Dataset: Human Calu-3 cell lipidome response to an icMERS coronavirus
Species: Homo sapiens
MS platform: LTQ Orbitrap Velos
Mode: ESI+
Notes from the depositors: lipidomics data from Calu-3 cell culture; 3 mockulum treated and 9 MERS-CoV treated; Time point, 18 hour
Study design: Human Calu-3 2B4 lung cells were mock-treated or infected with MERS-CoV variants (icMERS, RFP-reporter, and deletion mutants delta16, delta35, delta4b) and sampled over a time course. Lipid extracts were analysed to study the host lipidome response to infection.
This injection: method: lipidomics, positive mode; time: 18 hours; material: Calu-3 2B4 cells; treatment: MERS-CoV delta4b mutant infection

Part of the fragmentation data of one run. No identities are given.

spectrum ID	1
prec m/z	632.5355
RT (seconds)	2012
#Peak m/z | INTENSITY
361.733 | 2
363.326 | 3
364.312 | 2
391.448 | 2
431.506 | 2
461.193 | 3
476.494 | 11
477.492 | 18
478.498 | 8
489.192 | 3
502.653 | 3
503.564 | 6
513.456 | 2
518.498 | 20
519.447 | 100
520.490 | 81
521.576 | 6
546.731 | 9
547.489 | 3
559.567 | 2
560.536 | 3
572.426 | 4
573.672 | 4
588.274 | 2
597.452 | 3
614.547 | 11
615.484 | 9
616.629 | 7

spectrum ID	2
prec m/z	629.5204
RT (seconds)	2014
#Peak m/z | INTENSITY
363.292 | 3
364.322 | 4
431.339 | 16
461.425 | 3
475.406 | 18
476.448 | 18
487.460 | 6
500.658 | 3
517.427 | 73
518.438 | 100
543.516 | 14
544.636 | 2
558.697 | 3
594.291 | 2
612.510 | 3
615.629 | 3

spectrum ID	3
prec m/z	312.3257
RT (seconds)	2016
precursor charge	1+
#Peak m/z | INTENSITY
97.097 | 1
109.047 | 1
122.109 | 1
128.880 | 4
135.156 | 1
144.087 | 1
164.165 | 2
179.214 | 1
180.906 | 2
182.175 | 2
183.077 | 1
191.159 | 1
192.140 | 2
198.221 | 2
225.178 | 1
226.908 | 4
240.280 | 2
253.882 | 2
255.029 | 1
257.254 | 5
267.043 | 2
268.009 | 2
270.160 | 2
271.094 | 3
277.299 | 3
294.082 | 22
295.197 | 13
312.322 | 100

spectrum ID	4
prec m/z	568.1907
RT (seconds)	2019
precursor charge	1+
#Peak m/z | INTENSITY
153.087 | 5
187.164 | 4
283.307 | 5
298.185 | 4
299.336 | 4
359.370 | 7
371.121 | 34
412.472 | 4
418.396 | 7
479.582 | 7
483.151 | 11
486.469 | 7
493.552 | 14
496.582 | 6
505.571 | 4
507.606 | 20
508.483 | 10
510.414 | 9
512.300 | 8
517.989 | 5
519.282 | 100
523.500 | 5
533.474 | 7
535.604 | 5
549.646 | 21
550.591 | 41
551.519 | 35
560.019 | 7

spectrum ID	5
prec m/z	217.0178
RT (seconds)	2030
#Peak m/z | INTENSITY
69.027 | 6
83.030 | 10
101.019 | 8
111.068 | 8
114.106 | 10
115.012 | 7
121.093 | 5
129.011 | 25
135.157 | 12
143.035 | 4
147.118 | 4
155.100 | 80
157.124 | 78
159.124 | 11
161.198 | 16
173.189 | 100
183.126 | 11
199.215 | 75
200.120 | 8
202.150 | 5
217.020 | 5

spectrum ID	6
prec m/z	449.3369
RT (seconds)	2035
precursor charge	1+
#Peak m/z | INTENSITY
123.062 | 8
135.107 | 3
179.080 | 5
191.244 | 6
221.123 | 6
235.165 | 3
289.121 | 6
291.219 | 9
293.342 | 3
295.251 | 4
305.246 | 3
308.311 | 6
337.334 | 3
344.043 | 3
347.333 | 4
372.369 | 3
385.410 | 5
387.457 | 3
389.417 | 34
391.362 | 16
392.309 | 7
393.246 | 10
404.312 | 11
413.437 | 8
415.241 | 8
431.421 | 100
432.398 | 13
433.200 | 6

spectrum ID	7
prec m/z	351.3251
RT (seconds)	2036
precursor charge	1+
#Peak m/z | INTENSITY
95.085 | 68
97.101 | 28
109.101 | 87
111.116 | 35
113.059 | 31
121.101 | 14
123.117 | 89
137.096 | 18
137.132 | 100
141.091 | 29
151.112 | 14
151.148 | 49
163.148 | 15
165.127 | 23
165.164 | 30
179.143 | 27
179.179 | 32
183.138 | 69
193.158 | 17
193.194 | 14
197.153 | 14
207.174 | 27
221.189 | 21
221.225 | 14
249.220 | 22
315.304 | 20
333.314 | 64
351.321 | 77

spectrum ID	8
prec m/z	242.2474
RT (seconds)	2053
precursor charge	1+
#Peak m/z | INTENSITY
102.081 | 34
108.884 | 3
110.048 | 8
116.030 | 6
123.167 | 6
136.982 | 3
138.110 | 26
139.017 | 4
142.103 | 7
143.111 | 12
144.158 | 15
147.117 | 17
150.920 | 14
152.144 | 27
167.024 | 4
168.143 | 6
169.121 | 5
170.156 | 11
179.061 | 11
182.031 | 13
183.049 | 37
184.162 | 22
185.070 | 4
196.228 | 6
200.070 | 7
205.121 | 14
224.166 | 90
225.174 | 100

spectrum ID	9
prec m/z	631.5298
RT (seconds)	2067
#Peak m/z | INTENSITY
364.354 | 2
365.339 | 2
431.299 | 4
432.354 | 20
433.367 | 14
462.394 | 4
463.453 | 5
475.550 | 6
476.476 | 14
477.517 | 8
487.464 | 4
488.438 | 4
489.504 | 5
501.474 | 3
502.507 | 3
517.431 | 13
518.457 | 92
519.447 | 100
520.536 | 9
543.519 | 2
544.487 | 10
545.494 | 13
558.729 | 3
589.288 | 2
601.600 | 3
613.503 | 3
614.633 | 2

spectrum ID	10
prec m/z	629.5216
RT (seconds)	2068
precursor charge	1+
#Peak m/z | INTENSITY
363.274 | 2
431.337 | 18
461.334 | 2
475.399 | 8
487.399 | 2
500.408 | 1
517.397 | 35
543.461 | 8
556.469 | 1
557.478 | 1
614.498 | 2
629.522 | 100

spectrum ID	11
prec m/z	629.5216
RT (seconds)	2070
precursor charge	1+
#Peak m/z | INTENSITY
364.356 | 3
431.428 | 22
461.403 | 6
475.497 | 6
487.486 | 9
517.481 | 100
518.489 | 2
543.560 | 15
599.630 | 3

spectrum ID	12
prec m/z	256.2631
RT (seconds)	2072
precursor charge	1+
#Peak m/z | INTENSITY
83.014 | 4
85.036 | 3
102.104 | 4
112.084 | 6
112.991 | 11
116.142 | 8
123.927 | 6
135.158 | 3
140.116 | 4
141.163 | 11
141.845 | 6
144.164 | 4
155.094 | 7
156.092 | 7
167.204 | 4
170.976 | 12
172.143 | 14
175.098 | 13
175.975 | 4
181.945 | 5
196.139 | 8
196.975 | 22
200.134 | 4
214.129 | 7
220.227 | 6
221.199 | 73
226.197 | 11
239.242 | 100

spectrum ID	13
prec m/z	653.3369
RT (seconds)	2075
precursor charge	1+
#Peak m/z | INTENSITY
227.048 | 1
255.078 | 2
281.130 | 4
283.109 | 9
297.123 | 2
311.140 | 8
313.118 | 2
337.192 | 5
339.173 | 2
367.203 | 9
369.184 | 1
447.170 | 3
541.210 | 13
597.273 | 59
621.309 | 2
653.336 | 100

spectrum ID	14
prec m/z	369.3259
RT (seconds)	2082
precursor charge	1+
#Peak m/z | INTENSITY
135.012 | 14
147.115 | 18
161.102 | 14
175.139 | 19
195.142 | 10
203.218 | 12
229.190 | 13
233.274 | 31
243.217 | 43
247.268 | 11
259.303 | 14
273.298 | 12
285.351 | 10
286.991 | 20
295.230 | 18
299.223 | 11
309.301 | 27
313.259 | 20
323.307 | 11
324.391 | 12
325.116 | 15
327.313 | 54
333.365 | 11
334.399 | 11
337.177 | 13
351.425 | 100
352.367 | 31
360.321 | 14

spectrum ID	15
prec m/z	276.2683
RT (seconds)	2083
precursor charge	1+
#Peak m/z | INTENSITY
276.164 | 1
276.199 | 1
276.222 | 1
276.268 | 100

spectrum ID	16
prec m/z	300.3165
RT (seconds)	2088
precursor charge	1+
#Peak m/z | INTENSITY
85.115 | 20
111.143 | 16
117.027 | 13
145.036 | 8
152.044 | 18
156.116 | 26
158.092 | 6
159.169 | 8
185.208 | 15
187.085 | 18
205.230 | 27
207.192 | 6
209.197 | 7
211.947 | 13
215.220 | 22
228.283 | 6
229.206 | 10
240.245 | 31
243.242 | 8
244.279 | 13
252.113 | 8
255.209 | 12
256.149 | 8
264.288 | 9
265.255 | 12
269.218 | 12
282.304 | 100
283.211 | 98

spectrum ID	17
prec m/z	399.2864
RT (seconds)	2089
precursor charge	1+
#Peak m/z | INTENSITY
103.932 | 5
109.102 | 5
111.044 | 10
126.997 | 4
128.953 | 15
163.864 | 5
178.895 | 5
199.073 | 25
246.828 | 5
248.785 | 5
265.157 | 4
265.173 | 5
340.884 | 7
381.317 | 13
399.288 | 100

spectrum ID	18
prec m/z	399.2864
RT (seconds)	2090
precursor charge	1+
#Peak m/z | INTENSITY
101.039 | 3
128.963 | 10
161.042 | 4
177.128 | 4
199.080 | 14
219.102 | 5
229.155 | 3
231.156 | 4
245.158 | 5
255.199 | 26
259.159 | 4
269.136 | 5
273.199 | 11
299.111 | 100
313.893 | 5
315.052 | 4
321.239 | 3
325.260 | 6
337.329 | 11
339.320 | 13
341.193 | 4
353.406 | 5
357.399 | 4
363.420 | 4
367.258 | 3
371.376 | 3
381.291 | 78
382.315 | 7

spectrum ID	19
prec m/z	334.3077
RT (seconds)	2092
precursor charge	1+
#Peak m/z | INTENSITY
96.111 | 4
109.045 | 15
128.913 | 7
135.039 | 4
151.145 | 7
178.096 | 9
206.175 | 4
220.850 | 5
233.220 | 14
255.285 | 15
259.325 | 10
274.015 | 16
276.011 | 13
278.316 | 38
288.299 | 29
290.271 | 12
292.367 | 6
299.231 | 4
316.216 | 100
317.341 | 18

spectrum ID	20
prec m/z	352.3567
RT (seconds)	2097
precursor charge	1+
#Peak m/z | INTENSITY
86.051 | 6
88.093 | 100
107.131 | 4
109.062 | 9
121.131 | 6
137.089 | 6
149.124 | 11
156.104 | 7
165.134 | 6
170.126 | 17
180.117 | 4
184.151 | 56
198.178 | 40
212.198 | 37
226.148 | 39
240.166 | 24
247.254 | 68
254.206 | 24
265.214 | 24
268.229 | 28
282.265 | 43
294.180 | 10
296.359 | 25
310.381 | 14
316.254 | 5
324.137 | 9
334.251 | 40
335.222 | 9

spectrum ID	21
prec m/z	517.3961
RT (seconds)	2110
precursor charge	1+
#Peak m/z | INTENSITY
362.293 | 6
363.341 | 4
364.366 | 17
388.473 | 2
430.448 | 3
431.412 | 100
432.472 | 2
444.495 | 3
457.355 | 3
461.392 | 21
487.466 | 41
499.531 | 12
500.531 | 3

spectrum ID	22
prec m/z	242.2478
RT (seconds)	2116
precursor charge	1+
#Peak m/z | INTENSITY
107.971 | 3
111.952 | 4
113.037 | 4
124.012 | 5
137.031 | 11
151.017 | 5
159.062 | 11
164.860 | 20
169.008 | 18
171.100 | 12
182.162 | 22
184.102 | 35
196.108 | 6
197.225 | 8
200.255 | 10
206.166 | 3
207.205 | 35
208.163 | 16
210.221 | 8
214.175 | 23
215.185 | 3
224.231 | 66
225.152 | 100

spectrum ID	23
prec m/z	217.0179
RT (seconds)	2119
#Peak m/z | INTENSITY
115.041 | 5
129.149 | 12
130.101 | 11
133.037 | 20
147.100 | 25
153.899 | 2
155.032 | 72
156.094 | 4
157.140 | 89
161.162 | 15
173.069 | 100
175.209 | 7
175.908 | 3
199.176 | 82

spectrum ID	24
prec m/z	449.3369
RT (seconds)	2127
#Peak m/z | INTENSITY
109.014 | 3
123.088 | 3
189.008 | 3
199.254 | 4
233.270 | 3
235.071 | 4
245.086 | 3
277.194 | 5
283.214 | 7
311.310 | 3
321.353 | 3
333.277 | 4
337.336 | 8
351.345 | 4
364.031 | 4
367.346 | 4
375.189 | 4
389.336 | 14
391.354 | 9
393.222 | 12
405.466 | 5
407.401 | 3
408.218 | 8
413.399 | 7
428.399 | 5
431.385 | 100
432.406 | 15
433.269 | 7

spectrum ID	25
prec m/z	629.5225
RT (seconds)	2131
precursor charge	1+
#Peak m/z | INTENSITY
363.273 | 3
364.282 | 2
431.336 | 19
432.340 | 21
444.350 | 1
461.332 | 2
462.336 | 3
475.399 | 11
476.403 | 12
487.397 | 2
488.402 | 3
500.413 | 1
517.397 | 28
518.400 | 50
543.463 | 5
544.463 | 10
556.474 | 1
557.475 | 2
558.482 | 2
614.490 | 2
615.508 | 2
629.521 | 100

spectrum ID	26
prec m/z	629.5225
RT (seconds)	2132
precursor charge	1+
#Peak m/z | INTENSITY
364.337 | 3
365.266 | 3
431.391 | 13
432.363 | 19
462.371 | 3
475.398 | 9
476.461 | 9
487.507 | 4
488.495 | 6
501.482 | 2
517.427 | 42
518.420 | 100
519.452 | 9
543.577 | 7
544.456 | 20
600.507 | 3
612.568 | 4
613.486 | 4

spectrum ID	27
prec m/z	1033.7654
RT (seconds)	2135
#Peak m/z | INTENSITY
357.245 | 13
373.010 | 9
551.528 | 15
685.460 | 16
689.497 | 8
709.616 | 22
722.783 | 20
761.787 | 13
763.578 | 32
767.493 | 10
795.291 | 15
817.500 | 11
871.958 | 22
872.673 | 10
879.886 | 22
884.531 | 23
886.950 | 14
919.769 | 21
932.621 | 22
948.827 | 100
949.541 | 23
961.918 | 13
971.539 | 7
973.647 | 37
989.838 | 38
991.084 | 81
998.010 | 55
1015.834 | 9

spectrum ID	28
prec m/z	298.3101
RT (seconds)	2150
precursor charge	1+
#Peak m/z | INTENSITY
81.056 | 3
84.926 | 2
88.073 | 3
109.139 | 3
149.106 | 5
180.140 | 6
184.120 | 4
195.119 | 4
199.204 | 4
200.148 | 6
207.173 | 2
213.060 | 3
219.144 | 3
220.207 | 6
222.048 | 8
238.242 | 2
239.178 | 13
241.028 | 6
242.191 | 2
245.259 | 9
248.031 | 5
252.149 | 8
254.253 | 7
263.296 | 45
264.310 | 5
280.296 | 76
281.297 | 100
298.313 | 88

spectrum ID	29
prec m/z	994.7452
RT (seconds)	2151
#Peak m/z | INTENSITY
241.239 | 43
259.250 | 23
277.159 | 75
278.180 | 53
295.291 | 80
296.232 | 42
333.241 | 39
351.358 | 34
352.335 | 26
370.280 | 23
424.378 | 23
507.484 | 21
515.208 | 23
516.450 | 30
519.552 | 25
535.556 | 24
536.457 | 43
537.520 | 23
554.539 | 22
628.599 | 100
629.563 | 95
645.575 | 60
646.597 | 67
647.614 | 92
665.657 | 24
923.841 | 27
941.778 | 30
977.851 | 47

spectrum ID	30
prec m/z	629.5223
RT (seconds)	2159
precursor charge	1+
#Peak m/z | INTENSITY
128.954 | 2
363.273 | 2
364.277 | 1
388.280 | 1
431.336 | 18
441.542 | 1
461.337 | 3
475.400 | 8
487.402 | 2
517.397 | 37
543.461 | 8
556.473 | 1
557.476 | 1
614.497 | 1
629.521 | 100

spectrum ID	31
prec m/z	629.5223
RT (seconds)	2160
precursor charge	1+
#Peak m/z | INTENSITY
364.367 | 4
388.458 | 3
431.359 | 23
432.368 | 2
461.345 | 7
475.414 | 7
476.438 | 2
487.471 | 9
500.606 | 4
517.459 | 100
518.538 | 18
543.491 | 12
544.580 | 3
611.479 | 4
612.471 | 5
614.741 | 2

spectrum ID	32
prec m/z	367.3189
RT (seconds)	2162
#Peak m/z | INTENSITY
109.066 | 7
111.151 | 5
125.075 | 9
137.085 | 6
149.083 | 5
151.103 | 7
156.142 | 4
163.153 | 5
165.140 | 9
167.097 | 6
179.097 | 5
191.137 | 6
233.237 | 4
237.288 | 5
253.251 | 5
255.242 | 5
269.272 | 5
283.080 | 6
305.336 | 5
307.143 | 11
309.036 | 31
312.270 | 4
321.343 | 11
331.349 | 20
339.386 | 5
340.113 | 15
349.281 | 100
350.431 | 13

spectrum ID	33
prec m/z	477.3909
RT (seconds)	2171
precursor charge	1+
#Peak m/z | INTENSITY
140.073 | 5
151.009 | 3
191.181 | 5
196.176 | 3
235.292 | 4
267.186 | 3
285.283 | 3
307.222 | 3
339.158 | 5
350.296 | 4
351.339 | 4
387.401 | 6
389.363 | 3
392.026 | 15
393.146 | 14
400.025 | 7
402.313 | 3
404.926 | 4
413.423 | 4
417.417 | 13
418.503 | 5
419.393 | 8
421.337 | 9
424.515 | 5
441.425 | 3
459.404 | 100
460.337 | 32
469.047 | 16

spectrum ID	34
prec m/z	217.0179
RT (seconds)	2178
#Peak m/z | INTENSITY
55.062 | 3
83.087 | 5
100.115 | 5
103.009 | 7
107.052 | 8
111.072 | 18
121.018 | 3
123.107 | 5
128.999 | 14
133.038 | 5
147.190 | 11
155.120 | 67
157.102 | 61
157.990 | 3
161.083 | 4
171.117 | 8
173.072 | 64
185.064 | 4
189.097 | 14
199.040 | 100
200.117 | 20

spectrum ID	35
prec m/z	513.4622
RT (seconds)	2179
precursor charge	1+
#Peak m/z | INTENSITY
128.953 | 5
164.921 | 4
252.115 | 16
270.126 | 4
274.864 | 2
278.935 | 2
308.181 | 3
326.188 | 5
346.156 | 7
402.219 | 100
458.281 | 78

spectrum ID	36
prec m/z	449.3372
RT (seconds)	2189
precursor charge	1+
#Peak m/z | INTENSITY
111.115 | 4
123.075 | 3
134.176 | 3
175.097 | 3
207.185 | 3
239.174 | 4
261.218 | 4
264.313 | 3
265.246 | 2
292.164 | 4
293.332 | 3
305.194 | 3
307.334 | 3
351.364 | 3
363.998 | 5
370.330 | 3
373.428 | 3
375.394 | 5
376.376 | 4
389.240 | 22
391.460 | 11
392.169 | 4
393.201 | 10
404.387 | 7
431.401 | 100
432.381 | 20
433.151 | 7
441.252 | 3

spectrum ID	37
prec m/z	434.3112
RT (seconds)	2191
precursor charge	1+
#Peak m/z | INTENSITY
105.019 | 9
154.109 | 6
168.105 | 7
233.165 | 8
234.089 | 6
235.148 | 19
236.065 | 6
268.270 | 12
291.300 | 8
308.243 | 9
311.342 | 64
321.090 | 28
323.027 | 49
324.080 | 23
324.861 | 10
339.235 | 7
347.427 | 8
349.035 | 12
370.941 | 6
376.289 | 31
377.433 | 6
378.337 | 6
390.268 | 7
398.470 | 12
399.411 | 16
416.443 | 72
417.380 | 100
423.679 | 17

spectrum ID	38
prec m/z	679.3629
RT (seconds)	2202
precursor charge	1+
#Peak m/z | INTENSITY
176.056 | 6
184.104 | 16
221.185 | 9
353.093 | 10
367.230 | 10
381.360 | 9
401.398 | 16
419.460 | 10
496.832 | 12
499.847 | 16
527.749 | 8
547.517 | 7
560.544 | 9
565.514 | 6
581.610 | 14
590.120 | 17
592.432 | 8
593.859 | 9
594.508 | 26
605.641 | 15
607.517 | 20
614.690 | 12
619.754 | 92
620.671 | 13
621.537 | 6
642.605 | 17
661.706 | 65
662.675 | 100

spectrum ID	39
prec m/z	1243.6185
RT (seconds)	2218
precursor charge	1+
#Peak m/z | INTENSITY
509.319 | 3
565.627 | 2
566.653 | 4
621.422 | 53
622.430 | 100
623.460 | 63
643.493 | 3
1184.067 | 3
1213.529 | 2

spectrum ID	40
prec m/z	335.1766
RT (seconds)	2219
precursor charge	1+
#Peak m/z | INTENSITY
193.089 | 3
205.083 | 4
213.212 | 7
215.177 | 4
222.976 | 21
243.183 | 46
249.165 | 2
271.198 | 33
277.186 | 8
279.131 | 100
281.161 | 5
283.234 | 2
305.196 | 3
317.360 | 4

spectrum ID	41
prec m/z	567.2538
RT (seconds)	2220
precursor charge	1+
#Peak m/z | INTENSITY
215.184 | 2
271.212 | 4
272.179 | 4
273.208 | 5
279.180 | 2
280.089 | 2
281.099 | 2
335.218 | 4
336.187 | 7
337.198 | 7
454.177 | 4
455.186 | 5
509.390 | 3
510.294 | 33
511.252 | 100

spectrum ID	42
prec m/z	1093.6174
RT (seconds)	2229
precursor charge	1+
#Peak m/z | INTENSITY
249.059 | 9
305.081 | 11
361.191 | 38
417.260 | 25
473.309 | 100
621.356 | 34

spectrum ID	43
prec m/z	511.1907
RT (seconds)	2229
#Peak m/z | INTENSITY
143.085 | 2
175.015 | 4
205.041 | 3
206.046 | 2
223.052 | 93
224.055 | 84
225.057 | 29
239.047 | 2
240.050 | 3
241.062 | 11
242.066 | 12
243.067 | 4
268.116 | 2
279.114 | 15
280.118 | 23
281.120 | 10
297.125 | 7
298.128 | 10
299.131 | 5
397.058 | 7
398.063 | 20
399.066 | 12
453.122 | 15
454.125 | 89
455.128 | 68
511.191 | 100

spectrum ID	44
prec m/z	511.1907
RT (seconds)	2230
#Peak m/z | INTENSITY
223.010 | 12
223.984 | 10
279.099 | 5
280.088 | 8
281.094 | 2
398.089 | 5
399.090 | 2
453.202 | 20
454.162 | 100
455.150 | 56

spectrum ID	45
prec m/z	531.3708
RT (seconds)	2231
#Peak m/z | INTENSITY
219.069 | 6
227.200 | 6
257.170 | 7
311.335 | 13
312.305 | 26
331.337 | 7
333.251 | 7
343.356 | 9
379.319 | 6
389.362 | 8
425.235 | 9
437.009 | 6
442.935 | 12
446.896 | 5
457.243 | 17
459.473 | 14
471.000 | 6
473.428 | 13
475.391 | 10
476.089 | 7
477.442 | 9
487.433 | 12
488.223 | 12
495.277 | 6
496.430 | 16
508.280 | 7
513.491 | 100
514.408 | 18

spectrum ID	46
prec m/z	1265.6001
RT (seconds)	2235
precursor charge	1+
#Peak m/z | INTENSITY
643.392 | 64
644.362 | 100
645.346 | 61

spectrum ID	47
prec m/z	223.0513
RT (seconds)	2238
#Peak m/z | INTENSITY
117.114 | 3
125.001 | 2
141.020 | 9
142.148 | 7
147.190 | 4
148.977 | 3
157.031 | 4
159.050 | 53
163.100 | 3
165.139 | 3
167.032 | 4
177.084 | 6
183.129 | 3
187.116 | 10
195.191 | 4
205.116 | 100
207.125 | 3
209.023 | 5

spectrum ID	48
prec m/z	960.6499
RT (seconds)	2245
#Peak m/z | INTENSITY
621.410 | 36
622.401 | 100
623.362 | 80
624.053 | 2

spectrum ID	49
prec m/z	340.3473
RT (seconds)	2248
#Peak m/z | INTENSITY
199.175 | 2
241.257 | 3
242.222 | 3
256.288 | 3
269.281 | 2
270.292 | 3
284.315 | 2
303.352 | 3
304.374 | 6
305.354 | 47
323.372 | 100

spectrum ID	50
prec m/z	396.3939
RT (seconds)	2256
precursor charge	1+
#Peak m/z | INTENSITY
104.901 | 2
128.954 | 6
143.086 | 4
147.021 | 6
159.081 | 12
175.015 | 6
183.021 | 2
195.057 | 2
205.041 | 5
223.052 | 100
232.144 | 2
239.046 | 4
241.062 | 27
284.332 | 4
378.374 | 7
396.388 | 8

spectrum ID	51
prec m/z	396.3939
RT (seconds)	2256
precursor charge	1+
#Peak m/z | INTENSITY
109.062 | 5
111.033 | 5
130.038 | 9
141.002 | 4
214.260 | 4
222.979 | 85
241.101 | 16
256.286 | 4
261.292 | 4
271.123 | 4
272.147 | 5
282.351 | 4
284.288 | 17
285.303 | 8
306.336 | 6
308.346 | 4
312.111 | 4
322.347 | 5
324.057 | 9
327.809 | 5
336.242 | 10
337.262 | 12
350.329 | 9
360.433 | 20
361.297 | 6
378.322 | 100
379.341 | 29
380.352 | 4
